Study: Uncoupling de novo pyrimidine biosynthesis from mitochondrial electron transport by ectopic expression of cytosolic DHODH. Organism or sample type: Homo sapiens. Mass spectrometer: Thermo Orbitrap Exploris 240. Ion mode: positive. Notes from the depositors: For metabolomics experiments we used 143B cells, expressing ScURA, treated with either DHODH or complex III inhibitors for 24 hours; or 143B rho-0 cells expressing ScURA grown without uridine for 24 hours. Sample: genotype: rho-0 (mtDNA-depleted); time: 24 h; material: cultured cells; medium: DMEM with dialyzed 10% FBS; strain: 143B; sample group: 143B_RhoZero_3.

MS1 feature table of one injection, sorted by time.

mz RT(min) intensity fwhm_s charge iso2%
803.992 9.31 1.3e5 10 - -
225.196 9.31 1.2e5 34 - -
545.961 9.31 1.1e5 13 - -
177.045 9.31 1.1e5 6 - -
819.971 9.31 1.0e5 10 - -
507.978 9.31 1.0e5 7 - -
279.159 9.31 8.7e4 369 - -
485.280 9.31 7.8e4 11 - -
712.293 9.31 7.6e4 7 - -
721.994 9.31 7.3e4 7 - -
134.042 9.31 6.9e4 8 - -
596.313 9.31 6.7e4 6 - -
706.030 9.31 6.5e4 9 - -
213.148 9.31 5.9e4 70 - -
88.039 9.33 7.7e5 10 - -
828.424 9.33 2.1e5 20 - -
706.014 9.33 1.8e5 8 1 -
205.155 9.33 9.1e4 12 - -
647.936 9.33 8.5e4 14 - -
531.989 9.33 8.3e4 14 - -
728.012 9.33 8.1e4 10 - -
794.412 9.33 6.7e4 7 - -
596.438 9.33 6.1e4 13 - -
364.065 9.35 6.9e5 9 1 -
353.094 9.35 5.2e5 8 - -
116.034 9.35 5.1e5 10 - -
684.047 9.35 2.3e5 7 - -
779.246 9.35 2.2e5 7 - -
131.045 9.35 1.9e5 9 - -
621.695 9.35 1.7e5 15 - -
621.820 9.35 1.4e5 5 - -
178.048 9.35 1.3e5 8 - -
621.068 9.35 1.3e5 12 - -
827.757 9.35 1.2e5 14 1 -
592.934 9.35 1.0e5 24 - -
596.061 9.35 9.7e4 14 - -
646.484 9.35 9.5e4 7 - -
592.809 9.35 7.1e4 23 - -
415.183 9.35 6.2e4 13 - -
226.926 9.35 5.8e4 22 - -
